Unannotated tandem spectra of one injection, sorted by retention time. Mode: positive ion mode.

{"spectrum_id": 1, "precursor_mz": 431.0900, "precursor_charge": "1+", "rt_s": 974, "peaks": {"431.088": 59, "361.027": 635, "360.030": 181, "359.030": 146, "343.017": 1000, "342.019": 314, "341.019": 236, "326.986": 87, "227.040": 30, "225.044": 45, "167.056": 36, "151.042": 120, "150.044": 44, "149.045": 362, "147.066": 119}}

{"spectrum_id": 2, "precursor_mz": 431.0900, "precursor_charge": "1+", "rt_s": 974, "peaks": {"361.018": 110, "343.020": 1000, "342.034": 213, "341.031": 188}}

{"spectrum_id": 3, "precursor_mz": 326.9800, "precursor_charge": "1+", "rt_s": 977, "peaks": {"311.962": 693, "310.965": 1000, "215.071": 782}}

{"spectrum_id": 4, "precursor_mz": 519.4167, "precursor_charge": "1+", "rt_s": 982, "peaks": {"510.910": 119, "502.256": 435, "501.375": 1000, "483.290": 171, "476.051": 134, "475.204": 215, "462.055": 115, "461.230": 829, "460.225": 236, "459.182": 718, "457.160": 145, "434.990": 234, "434.056": 351, "419.379": 309, "415.275": 92, "401.231": 187, "399.363": 143, "389.292": 144, "387.385": 252, "377.072": 127, "369.165": 202, "359.375": 102, "356.084": 178, "343.319": 94, "329.162": 130, "313.276": 102, "311.107": 144, "281.052": 92}}

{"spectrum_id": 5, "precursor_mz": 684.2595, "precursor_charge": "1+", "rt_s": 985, "peaks": {"429.090": 49, "415.038": 40, "400.987": 64, "371.102": 39, "359.029": 82, "355.071": 1000, "341.019": 140, "299.062": 139, "285.011": 187, "281.052": 242, "267.000": 103, "239.094": 32, "225.043": 52, "223.065": 123, "221.085": 102, "149.046": 80}}

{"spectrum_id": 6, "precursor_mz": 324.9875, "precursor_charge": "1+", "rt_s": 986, "peaks": {"307.263": 1000, "306.342": 208, "297.243": 67, "293.119": 40, "289.296": 68, "283.013": 55, "279.261": 119, "269.106": 104, "267.108": 128, "266.296": 37, "265.076": 344, "261.329": 49, "252.944": 73, "251.201": 47, "237.177": 38, "226.238": 38, "225.224": 55, "221.156": 73, "213.093": 56, "209.102": 89, "193.005": 53, "185.063": 42, "181.147": 87, "179.041": 41, "177.128": 53, "151.110": 62, "139.160": 73, "123.122": 110}}

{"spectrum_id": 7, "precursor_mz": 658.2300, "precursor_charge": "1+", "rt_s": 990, "peaks": {"313.097": 41, "311.099": 47, "239.077": 409, "238.081": 320, "237.080": 1000, "163.061": 68}}

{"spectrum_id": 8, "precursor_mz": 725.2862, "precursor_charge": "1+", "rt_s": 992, "peaks": {"717.230": 1000, "708.515": 124, "707.459": 828, "696.785": 88, "695.174": 111, "689.149": 141, "681.280": 205, "667.896": 93, "667.138": 288, "666.109": 90, "665.325": 362, "662.998": 68, "651.294": 122, "641.223": 145, "640.014": 258, "637.158": 252, "626.979": 79, "624.447": 65, "595.520": 155, "575.219": 75, "563.169": 106, "553.306": 92, "551.429": 119, "537.355": 102, "485.404": 71, "377.414": 77, "353.385": 66, "309.240": 75}}

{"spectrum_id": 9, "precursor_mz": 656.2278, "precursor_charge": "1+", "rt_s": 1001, "peaks": {"639.624": 180, "638.537": 59, "607.743": 35, "607.089": 1000, "237.113": 155}}

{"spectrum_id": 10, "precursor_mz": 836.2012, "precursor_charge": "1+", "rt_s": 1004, "peaks": {"797.924": 45, "579.219": 47, "563.089": 45, "534.973": 87, "489.058": 215, "475.005": 1000, "460.953": 159, "458.976": 53, "418.996": 264, "415.037": 241, "400.986": 995, "359.032": 169, "355.071": 740, "344.975": 73, "341.019": 316, "330.974": 44, "326.966": 75, "299.063": 272, "285.011": 237, "281.053": 445, "267.000": 139, "225.043": 158, "223.065": 242, "221.085": 280, "207.034": 51, "167.056": 55, "149.045": 611, "147.066": 242}}

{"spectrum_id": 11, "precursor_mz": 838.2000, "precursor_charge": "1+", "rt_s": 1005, "peaks": {"803.129": 1000, "801.957": 61, "787.023": 65, "655.063": 183, "654.160": 35, "581.058": 120, "580.209": 36, "579.068": 44, "565.044": 86, "355.039": 33}}

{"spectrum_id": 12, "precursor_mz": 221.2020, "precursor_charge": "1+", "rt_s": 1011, "peaks": {"204.102": 235, "203.086": 1000, "193.146": 182, "185.117": 42, "179.030": 130, "175.164": 205, "164.860": 216, "163.206": 204, "162.044": 179, "161.100": 222, "159.049": 37, "157.153": 46, "133.170": 157, "125.057": 40, "123.141": 74, "121.127": 92, "119.073": 66, "111.152": 65, "95.095": 35}}

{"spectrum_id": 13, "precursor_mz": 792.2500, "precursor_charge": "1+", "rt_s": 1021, "peaks": {"757.253": 231, "743.763": 37, "743.041": 1000, "741.321": 51, "726.936": 40, "521.149": 92, "520.188": 33, "505.116": 256, "504.116": 150, "503.120": 125, "447.170": 87, "446.130": 41, "445.102": 55, "431.129": 117, "430.123": 59, "429.161": 51, "373.190": 42, "371.109": 51, "357.110": 42, "356.120": 33, "355.037": 50, "283.078": 35, "281.054": 57}}

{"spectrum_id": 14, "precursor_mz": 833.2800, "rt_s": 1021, "peaks": {"816.596": 100, "815.464": 1000, "805.788": 110, "788.526": 178, "773.718": 181, "769.935": 378, "759.618": 264, "729.472": 259, "713.299": 163, "699.363": 254, "692.430": 147, "666.924": 134, "663.182": 231, "653.276": 101, "602.814": 222, "557.224": 121, "521.261": 151, "519.128": 79, "435.370": 230, "412.833": 186, "398.464": 117, "393.201": 280, "389.820": 378, "387.079": 398, "369.210": 122, "315.056": 175, "309.285": 121, "265.200": 279}}

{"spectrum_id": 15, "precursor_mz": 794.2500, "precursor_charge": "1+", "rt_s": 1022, "peaks": {"759.399": 248, "758.784": 85, "745.205": 1000, "744.293": 222, "743.095": 68, "523.199": 44, "521.248": 40, "507.161": 195, "506.176": 128, "505.218": 241, "504.147": 43, "503.108": 31, "449.214": 34, "448.228": 32, "447.152": 52, "445.213": 30, "433.169": 52, "432.220": 76, "431.109": 76, "430.220": 54, "373.108": 70, "357.149": 52, "283.133": 44}}

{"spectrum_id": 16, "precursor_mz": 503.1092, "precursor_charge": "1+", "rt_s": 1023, "peaks": {"415.038": 521, "359.029": 123, "344.978": 331, "341.019": 207, "326.967": 303, "299.063": 633, "281.052": 1000, "239.096": 49, "221.085": 223, "167.056": 94, "149.045": 848, "147.066": 303}}

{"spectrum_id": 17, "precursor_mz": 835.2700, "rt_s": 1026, "peaks": {"825.170": 206, "818.745": 402, "817.700": 1000, "816.608": 126, "809.376": 208, "804.195": 229, "791.242": 175, "777.468": 398, "776.239": 212, "771.886": 133, "763.609": 154, "761.711": 492, "750.760": 184, "749.968": 299, "738.090": 159, "729.714": 219, "727.825": 117, "721.381": 179, "711.273": 107, "667.230": 207, "629.181": 190, "612.543": 226, "547.486": 117, "529.414": 105, "487.410": 120, "399.072": 122, "354.959": 110, "280.836": 158}}

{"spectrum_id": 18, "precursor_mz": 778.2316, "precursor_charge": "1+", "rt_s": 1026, "peaks": {"756.575": 40, "495.575": 34, "493.573": 34, "471.836": 37, "429.089": 77, "421.792": 35, "394.204": 43, "371.099": 50, "359.029": 217, "355.071": 1000, "354.211": 38, "341.019": 304, "338.697": 44, "313.730": 39, "299.063": 205, "289.117": 42, "285.011": 221, "281.052": 323, "267.001": 144, "225.044": 95, "223.064": 150, "221.744": 35, "149.046": 71, "146.046": 37, "143.010": 39, "137.015": 42, "127.894": 39, "93.868": 34}}

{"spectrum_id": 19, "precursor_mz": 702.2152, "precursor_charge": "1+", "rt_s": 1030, "peaks": {"693.298": 43, "686.561": 47, "685.595": 1000, "684.682": 482, "683.796": 117, "667.268": 388, "665.906": 55, "659.085": 43, "658.078": 114, "656.660": 38, "651.018": 38, "644.451": 141, "643.485": 96, "642.246": 111, "641.529": 89, "639.459": 78, "618.009": 63, "617.052": 217, "602.319": 36, "601.557": 52, "595.162": 739, "579.095": 52, "503.330": 270, "385.334": 40, "371.280": 43, "353.194": 56, "311.227": 38, "221.177": 36}}

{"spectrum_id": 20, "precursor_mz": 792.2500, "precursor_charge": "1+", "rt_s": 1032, "peaks": {"757.300": 235, "743.276": 1000, "742.456": 216, "741.693": 41, "740.801": 66, "707.223": 34, "521.201": 89, "520.196": 40, "519.235": 35, "505.176": 309, "504.155": 134, "503.260": 107, "447.154": 140, "446.221": 36, "445.180": 52, "431.146": 152, "430.242": 57, "429.263": 89, "373.156": 53, "372.168": 73, "371.137": 75, "357.093": 57, "356.078": 35, "355.146": 59, "280.982": 37}}

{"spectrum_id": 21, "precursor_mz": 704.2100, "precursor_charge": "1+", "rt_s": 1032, "peaks": {"695.952": 155, "695.130": 342, "687.491": 88, "686.642": 349, "685.699": 119, "669.120": 530, "661.826": 75, "660.181": 84, "646.892": 79, "645.417": 102, "642.555": 109, "640.574": 95, "619.881": 72, "618.914": 91, "613.962": 66, "597.189": 1000, "596.217": 170, "595.203": 180, "581.307": 66, "565.219": 86, "485.546": 93, "476.464": 54, "471.710": 81, "455.893": 74, "429.199": 49, "399.384": 90, "378.293": 86, "199.060": 66}}

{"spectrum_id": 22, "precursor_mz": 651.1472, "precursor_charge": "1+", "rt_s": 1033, "peaks": {"475.006": 296, "418.998": 136, "415.039": 33, "400.986": 598, "359.031": 240, "355.071": 249, "341.019": 341, "299.063": 96, "285.011": 168, "281.052": 194, "267.000": 97, "239.096": 284, "225.044": 255, "221.085": 1000, "207.033": 101, "167.056": 71, "149.046": 701, "147.066": 244}}

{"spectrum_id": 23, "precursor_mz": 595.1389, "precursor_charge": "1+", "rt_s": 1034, "peaks": {"545.225": 110, "515.587": 110, "491.061": 114, "420.999": 214, "420.003": 175, "402.984": 1000, "401.986": 477, "400.985": 347, "346.989": 124, "324.822": 109, "300.999": 103, "221.016": 102, "163.062": 167, "149.045": 450, "90.951": 98}}

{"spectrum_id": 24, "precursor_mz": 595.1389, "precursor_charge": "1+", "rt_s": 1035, "peaks": {"586.270": 162, "579.127": 432, "578.342": 103, "577.362": 283, "568.343": 43, "563.152": 1000, "559.413": 70, "551.143": 46, "537.331": 238, "536.257": 89, "535.109": 204, "521.411": 53, "520.399": 42, "507.194": 100, "506.197": 45, "492.072": 147, "491.097": 869, "490.190": 297, "489.143": 182, "474.997": 332, "467.115": 57, "439.330": 47, "421.088": 64, "403.080": 163, "402.191": 80, "401.029": 178, "341.049": 77, "281.116": 59}}

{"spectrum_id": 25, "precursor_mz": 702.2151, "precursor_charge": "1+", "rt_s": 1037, "peaks": {"686.442": 37, "685.578": 353, "684.586": 277, "683.694": 136, "675.929": 34, "667.319": 526, "666.284": 72, "665.310": 46, "661.060": 34, "657.795": 44, "651.311": 106, "639.315": 35, "620.532": 38, "617.316": 39, "609.544": 35, "595.122": 1000, "593.829": 37, "580.234": 37, "579.164": 78, "563.216": 46, "553.280": 61, "542.306": 55, "503.470": 122, "481.281": 35, "433.512": 34, "430.293": 41, "244.958": 40, "221.222": 47}}

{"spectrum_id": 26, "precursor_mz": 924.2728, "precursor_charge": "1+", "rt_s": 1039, "peaks": {"429.091": 121, "415.038": 36, "371.103": 41, "359.029": 286, "355.071": 1000, "341.019": 478, "326.966": 31, "299.063": 172, "285.011": 306, "281.052": 333, "267.000": 200, "225.044": 79, "223.065": 124, "221.085": 67, "207.034": 41, "149.045": 125, "147.066": 33}}

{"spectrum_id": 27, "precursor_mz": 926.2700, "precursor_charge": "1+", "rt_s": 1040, "peaks": {"431.091": 89, "429.090": 108, "361.027": 128, "360.029": 100, "359.029": 320, "357.069": 583, "356.073": 548, "355.071": 1000, "343.016": 285, "342.021": 207, "341.019": 479, "301.061": 95, "300.062": 70, "299.061": 225, "287.006": 117, "286.010": 100, "285.011": 347, "283.047": 100, "282.053": 126, "281.053": 352, "268.997": 119, "267.998": 108, "267.000": 240, "225.046": 123, "223.065": 108, "221.086": 78, "207.032": 72, "149.045": 256}}

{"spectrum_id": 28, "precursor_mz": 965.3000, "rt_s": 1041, "peaks": {"955.884": 412, "948.708": 495, "947.847": 1000, "946.997": 558, "935.246": 246, "928.931": 346, "927.417": 284, "922.552": 320, "921.814": 302, "905.082": 587, "902.409": 256, "889.477": 176, "887.672": 194, "880.478": 489, "879.320": 209, "834.112": 199, "767.164": 198, "759.365": 284, "756.619": 171, "741.282": 245, "724.228": 208, "723.209": 384, "721.074": 394, "679.287": 336, "613.505": 180, "572.236": 170, "465.346": 212, "395.275": 195}}

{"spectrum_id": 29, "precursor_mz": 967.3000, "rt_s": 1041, "peaks": {"963.268": 767, "950.946": 465, "950.067": 242, "948.896": 1000, "940.982": 195, "936.060": 203, "931.197": 185, "928.795": 376, "924.640": 487, "921.068": 217, "908.998": 302, "907.730": 198, "903.198": 213, "882.245": 778, "879.150": 254, "871.115": 208, "862.362": 313, "849.295": 468, "802.316": 271, "760.552": 359, "745.386": 327, "637.388": 308, "613.303": 209, "555.346": 440, "523.297": 403, "519.112": 259, "466.445": 220, "453.273": 415}}

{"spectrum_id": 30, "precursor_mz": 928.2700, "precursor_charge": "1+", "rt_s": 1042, "peaks": {"893.197": 1000, "892.524": 204, "891.741": 53, "655.063": 54, "653.946": 39, "652.876": 38, "521.140": 30, "448.112": 49, "447.129": 73, "446.102": 42, "433.027": 104, "432.065": 114, "431.071": 238, "430.098": 116, "429.102": 88, "373.058": 72, "372.098": 66, "371.098": 46, "359.047": 35, "358.049": 50, "357.054": 120, "356.081": 71, "355.127": 78, "281.040": 37}}

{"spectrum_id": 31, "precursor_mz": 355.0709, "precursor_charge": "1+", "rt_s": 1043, "peaks": {"339.000": 74, "284.952": 213, "268.919": 66, "266.983": 1000}}

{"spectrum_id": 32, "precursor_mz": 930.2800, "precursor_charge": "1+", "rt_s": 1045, "peaks": {"895.170": 1000}}

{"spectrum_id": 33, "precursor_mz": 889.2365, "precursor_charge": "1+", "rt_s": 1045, "peaks": {"871.799": 61, "859.946": 58, "853.173": 161, "836.151": 65, "829.624": 85, "828.982": 133, "827.303": 82, "777.559": 139, "769.264": 63, "761.227": 58, "759.647": 62, "743.576": 67, "739.461": 79, "717.672": 82, "699.339": 65, "661.596": 74, "651.386": 115, "639.232": 58, "616.950": 65, "504.669": 67, "503.072": 104, "459.332": 58, "442.391": 60, "429.137": 1000, "355.146": 386, "354.159": 58, "294.957": 112, "266.953": 153}}

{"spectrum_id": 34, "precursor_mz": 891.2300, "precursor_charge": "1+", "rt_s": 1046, "peaks": {"875.117": 330, "873.627": 313, "872.791": 295, "846.891": 242, "832.453": 454, "831.393": 575, "806.900": 601, "806.224": 352, "805.474": 724, "789.439": 269, "773.416": 283, "630.694": 250, "607.173": 234, "606.278": 295, "431.196": 662, "430.090": 1000, "429.136": 647, "421.266": 358, "417.335": 273, "374.963": 368, "358.862": 303, "356.983": 435, "355.954": 373, "355.161": 897, "343.026": 641, "342.049": 486, "340.861": 474, "214.999": 372}}

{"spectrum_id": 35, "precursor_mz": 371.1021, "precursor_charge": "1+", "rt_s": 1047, "peaks": {"355.071": 850, "339.039": 48, "299.063": 65, "285.011": 1000, "281.052": 92, "268.979": 35, "267.000": 609, "149.045": 60}}

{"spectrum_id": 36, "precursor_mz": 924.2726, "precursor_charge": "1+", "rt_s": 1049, "peaks": {"537.338": 33, "429.091": 144, "400.984": 30, "371.103": 50, "359.030": 302, "355.071": 1000, "341.019": 557, "299.062": 175, "285.011": 303, "281.052": 371, "267.000": 224, "225.044": 104, "223.064": 135, "221.086": 53, "149.045": 162, "147.065": 36}}

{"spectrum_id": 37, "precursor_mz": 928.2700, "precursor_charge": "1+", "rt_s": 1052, "peaks": {"893.160": 1000, "891.879": 87, "877.004": 51, "505.185": 41, "449.221": 41, "448.099": 33, "447.140": 60, "446.152": 32, "445.296": 53, "433.075": 56, "432.096": 110, "431.177": 175, "430.192": 84, "429.023": 93, "373.149": 52, "372.216": 42, "371.147": 73, "359.056": 44, "358.060": 36, "357.142": 133, "356.120": 42, "355.138": 79, "282.985": 32}}

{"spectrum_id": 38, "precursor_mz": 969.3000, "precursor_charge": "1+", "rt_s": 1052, "peaks": {"963.783": 474, "950.381": 451, "933.386": 491, "926.049": 273, "925.199": 599, "909.723": 1000, "908.710": 474, "892.364": 575, "891.379": 396, "888.062": 286, "884.882": 501, "880.465": 450, "869.637": 995, "866.307": 405, "853.575": 270, "849.549": 247, "785.131": 253, "691.394": 297, "685.629": 362, "605.205": 295, "555.134": 281, "523.401": 231, "507.465": 320, "474.310": 473, "449.876": 335, "449.031": 651, "384.880": 465, "355.052": 233}}

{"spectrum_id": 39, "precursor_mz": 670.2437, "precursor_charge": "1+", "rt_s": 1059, "peaks": {"621.243": 69, "607.255": 1000, "606.641": 101, "593.180": 93, "371.131": 34, "355.092": 53, "237.090": 134}}

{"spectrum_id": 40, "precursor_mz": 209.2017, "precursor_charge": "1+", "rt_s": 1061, "peaks": {"192.239": 156, "191.069": 1000, "181.031": 52, "177.165": 35, "167.907": 32, "166.955": 333, "165.104": 41, "163.060": 70, "153.171": 110, "152.147": 371, "151.181": 63, "149.042": 556, "139.120": 237, "135.145": 97, "124.130": 98, "123.166": 39, "121.157": 77}}

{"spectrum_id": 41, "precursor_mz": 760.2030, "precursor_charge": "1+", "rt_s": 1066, "peaks": {"429.090": 116, "371.103": 54, "359.030": 104, "355.071": 1000, "341.019": 161, "299.063": 276, "297.084": 37, "285.011": 240, "281.052": 465, "267.000": 141, "225.044": 136, "223.065": 413, "207.033": 59, "149.046": 39}}

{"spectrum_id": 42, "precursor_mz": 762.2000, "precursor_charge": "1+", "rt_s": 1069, "peaks": {"431.089": 94, "430.091": 77, "429.091": 86, "361.028": 81, "359.029": 81, "357.069": 787, "356.072": 477, "355.071": 1000, "343.017": 127, "342.020": 78, "341.018": 158, "301.060": 185, "300.063": 150, "299.062": 330, "287.008": 130, "286.012": 122, "285.011": 286, "283.049": 276, "282.053": 215, "281.052": 596, "268.997": 63, "267.000": 189, "227.040": 65, "225.047": 221, "224.065": 161, "223.064": 608, "207.033": 115, "149.045": 69}}

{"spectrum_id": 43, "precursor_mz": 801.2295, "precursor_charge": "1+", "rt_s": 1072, "peaks": {"792.616": 226, "783.350": 1000, "770.977": 172, "765.212": 301, "757.270": 318, "755.500": 140, "743.208": 596, "742.058": 99, "741.273": 408, "739.296": 193, "738.141": 118, "727.078": 153, "716.089": 220, "712.940": 504, "697.301": 147, "695.417": 114, "683.246": 148, "671.306": 178, "639.491": 189, "637.152": 134, "581.392": 112, "569.391": 111, "565.571": 132, "557.461": 101, "515.242": 202, "467.204": 166, "383.292": 120, "349.238": 162}}

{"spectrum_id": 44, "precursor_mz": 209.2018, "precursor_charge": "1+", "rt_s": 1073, "peaks": {"209.201": 1000, "192.180": 129, "191.058": 948, "173.226": 45, "167.087": 342, "163.091": 107, "152.166": 238, "151.072": 121, "149.061": 532, "135.179": 79, "133.172": 37, "125.155": 30, "121.133": 68, "113.141": 58, "100.114": 151}}

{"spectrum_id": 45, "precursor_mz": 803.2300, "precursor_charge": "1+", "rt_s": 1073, "peaks": {"786.824": 405, "785.824": 560, "784.904": 636, "767.214": 630, "765.073": 257, "745.264": 576, "743.785": 233, "742.950": 728, "741.631": 388, "740.548": 458, "731.296": 336, "729.550": 278, "726.819": 224, "721.292": 265, "718.088": 1000, "704.174": 243, "701.036": 266, "687.139": 224, "683.038": 291, "673.300": 294, "671.443": 283, "653.211": 316, "643.946": 350, "499.320": 210, "488.871": 220, "477.210": 286, "367.072": 208, "357.181": 824}}

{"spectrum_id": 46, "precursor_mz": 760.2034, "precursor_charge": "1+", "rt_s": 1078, "peaks": {"429.090": 127, "371.103": 50, "359.030": 105, "355.071": 1000, "341.019": 150, "299.063": 275, "297.083": 43, "285.011": 222, "281.052": 482, "267.000": 142, "225.044": 157, "223.065": 425, "207.033": 48, "149.045": 37}}

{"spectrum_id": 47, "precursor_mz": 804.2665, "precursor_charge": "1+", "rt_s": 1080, "peaks": {"769.201": 40, "741.157": 1000, "740.312": 235, "739.073": 45, "725.091": 44, "519.140": 86, "503.041": 610, "445.153": 123, "429.075": 260, "371.124": 109, "355.145": 101, "281.035": 96}}

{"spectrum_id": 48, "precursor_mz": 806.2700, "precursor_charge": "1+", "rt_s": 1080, "peaks": {"771.268": 35, "743.139": 1000, "741.252": 34, "727.146": 37, "521.165": 43, "505.138": 349, "504.160": 132, "503.161": 119, "447.179": 43, "445.075": 42, "431.074": 95, "430.069": 50, "429.216": 76, "373.156": 38, "371.199": 57, "357.135": 32, "355.151": 38, "281.028": 47}}

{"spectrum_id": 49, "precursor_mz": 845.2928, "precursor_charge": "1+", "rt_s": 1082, "peaks": {"839.360": 156, "827.980": 371, "827.051": 1000, "809.343": 532, "801.362": 404, "800.661": 261, "787.613": 416, "785.244": 784, "771.569": 194, "760.895": 154, "760.235": 454, "757.159": 939, "753.379": 195, "736.766": 168, "715.595": 356, "695.044": 235, "683.127": 709, "641.498": 187, "637.214": 188, "630.397": 155, "623.074": 647, "605.413": 196, "597.261": 137, "583.536": 130, "511.331": 192, "497.236": 149, "475.245": 133, "427.382": 137}}

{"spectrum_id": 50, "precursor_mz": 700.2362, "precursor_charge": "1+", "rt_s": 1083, "peaks": {"429.090": 96, "371.103": 65, "359.030": 189, "355.071": 1000, "341.019": 292, "299.063": 184, "297.084": 41, "285.011": 234, "281.052": 325, "267.000": 134, "225.044": 69, "223.065": 201, "149.045": 79}}

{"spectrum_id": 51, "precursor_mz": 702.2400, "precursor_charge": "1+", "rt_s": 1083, "peaks": {"431.092": 93, "373.101": 71, "361.028": 120, "360.030": 64, "359.031": 145, "357.069": 1000, "356.072": 448, "355.071": 893, "343.016": 259, "342.019": 156, "341.019": 266, "301.059": 122, "300.064": 77, "299.062": 283, "287.008": 147, "286.011": 99, "285.011": 270, "283.049": 217, "282.053": 143, "281.053": 331, "268.997": 103, "268.001": 58, "266.999": 187, "225.048": 114, "224.064": 85, "223.064": 272, "149.046": 114, "147.066": 70}}

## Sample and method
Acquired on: LTQ Velos ETD
Sample: run type: blank; method: lipidomics LC-MS/MS positive mode
Data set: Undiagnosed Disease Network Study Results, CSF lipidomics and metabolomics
